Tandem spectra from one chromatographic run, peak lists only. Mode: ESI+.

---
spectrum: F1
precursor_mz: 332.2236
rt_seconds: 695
mz: [167.0712, 167.1076, 176.9695, 195.1027, 223.1341, 233.1186, 251.1292, 263.1657, 265.1450, 266.1483, 281.1398, 283.1558, 297.1713, 298.1747, 299.1660, 315.1608]
intensity: [303, 2306, 238, 759, 503, 848, 497, 360, 10000, 1558, 342, 598, 1582, 333, 225, 386]

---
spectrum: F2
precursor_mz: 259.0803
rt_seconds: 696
mz: [149.0970, 151.1126, 167.1076, 168.1110, 176.9695, 177.0921, 193.1234, 195.1027, 196.1061, 213.1134, 225.1497, 227.1291]
intensity: [611, 257, 10000, 562, 219, 879, 390, 4172, 553, 1122, 262, 383]

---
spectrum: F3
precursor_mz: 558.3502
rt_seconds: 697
mz: [175.1339, 177.0920, 186.1426, 195.1027, 213.1134, 233.1761, 265.1450, 291.2183, 313.2755, 349.2604, 367.2712, 507.2250, 511.2200, 523.2206, 541.2308, 541.3975, 542.4011, 543.4032]
intensity: [2625, 504, 565, 1582, 586, 2332, 1654, 1680, 1483, 986, 490, 654, 494, 518, 558, 10000, 3420, 517]

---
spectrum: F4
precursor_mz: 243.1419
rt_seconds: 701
mz: [151.0763, 157.1021, 163.1127, 165.1284, 166.1317, 175.1128, 176.1161, 193.1234, 194.1268, 197.1548, 211.1341, 212.1375, 225.1498, 229.1447, 230.1481]
intensity: [232, 277, 726, 2052, 296, 2128, 269, 10000, 1229, 301, 1858, 235, 1122, 1692, 235]

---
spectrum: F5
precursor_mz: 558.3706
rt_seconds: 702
mz: [163.1127, 165.1285, 175.1339, 193.1234, 194.1268, 211.1341, 225.1499, 229.1448, 233.1760, 291.2184, 299.3521, 313.2756, 521.2405, 539.2523, 541.2312, 541.3975, 542.4010, 556.3947]
intensity: [435, 715, 762, 10000, 1257, 819, 541, 2059, 774, 562, 972, 1091, 432, 418, 499, 3325, 1048, 1444]

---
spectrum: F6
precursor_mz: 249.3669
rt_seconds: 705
mz: [171.1026, 172.1707, 173.1546, 189.0922, 189.1133, 189.1285, 191.1078, 203.1290, 209.1549, 225.1499]
intensity: [5799, 3144, 10000, 2033, 1938, 1835, 2577, 2616, 2381, 5432]

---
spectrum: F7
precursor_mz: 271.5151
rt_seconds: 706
mz: [161.1334, 163.1127, 171.1178, 175.1492, 176.1525, 176.9695, 181.1234, 189.1285, 191.1077, 193.1598, 207.1392, 209.1185, 221.1549, 225.1498, 235.1706, 239.1657, 241.1449, 249.2075]
intensity: [2040, 1776, 1117, 10000, 1532, 979, 1738, 3231, 1524, 1792, 5859, 3016, 1006, 6144, 2110, 2624, 1011, 6947]

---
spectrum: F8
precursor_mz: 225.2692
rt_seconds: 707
mz: [149.0970, 151.1127, 153.0919, 157.1021, 161.1334, 165.1283, 167.1077, 171.1178, 175.1128, 176.1162, 176.9695, 179.1441, 181.1234, 189.1286, 193.1234, 197.1547, 207.1391, 209.1548]
intensity: [3770, 3005, 5628, 1654, 4743, 2214, 2707, 2466, 10000, 1551, 1697, 3262, 1625, 2208, 6922, 6565, 4144, 1732]

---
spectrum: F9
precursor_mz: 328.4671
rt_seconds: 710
mz: [155.1199, 158.1185, 159.1219, 164.1253, 176.1292, 177.1325, 235.1707, 247.1344, 263.1657, 275.1658, 279.1607, 281.1765, 293.1765, 310.2395, 311.2429]
intensity: [257, 10000, 1040, 842, 5258, 414, 399, 220, 478, 277, 245, 693, 329, 6781, 1356]

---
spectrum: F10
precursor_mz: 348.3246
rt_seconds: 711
mz: [155.1199, 158.1185, 159.1219, 176.1292, 247.1343, 265.1450, 266.1483, 279.1607, 281.1764, 297.1714, 310.2396, 315.1609, 329.1767, 331.1922, 333.1717]
intensity: [435, 10000, 427, 283, 332, 1412, 314, 300, 561, 204, 6997, 229, 245, 280, 349]

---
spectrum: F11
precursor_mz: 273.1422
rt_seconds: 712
mz: [158.1185, 161.1334, 163.1127, 165.1284, 171.1178, 175.1128, 189.1285, 191.1077, 193.1234, 207.1392, 208.1425, 209.1185, 210.1218, 225.1498, 227.1291, 239.1656, 265.1450, 271.1895]
intensity: [10000, 1508, 1050, 670, 1048, 922, 2593, 1259, 2605, 3716, 623, 3406, 680, 1086, 2479, 1552, 1573, 1235]

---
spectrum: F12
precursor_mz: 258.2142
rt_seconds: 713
mz: [163.1491, 173.1335, 180.1757, 181.1597, 193.1235, 208.1708, 209.1742, 225.1498, 226.1815, 227.1848, 229.1448]
intensity: [404, 558, 1118, 451, 381, 2057, 278, 261, 10000, 1399, 459]

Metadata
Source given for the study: environmental samples
Preparation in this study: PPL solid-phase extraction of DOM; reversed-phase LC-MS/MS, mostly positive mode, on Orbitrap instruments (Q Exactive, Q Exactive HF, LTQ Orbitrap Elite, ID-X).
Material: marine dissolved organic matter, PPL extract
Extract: PPL solid-phase extraction
Method: laboratory 23
Study: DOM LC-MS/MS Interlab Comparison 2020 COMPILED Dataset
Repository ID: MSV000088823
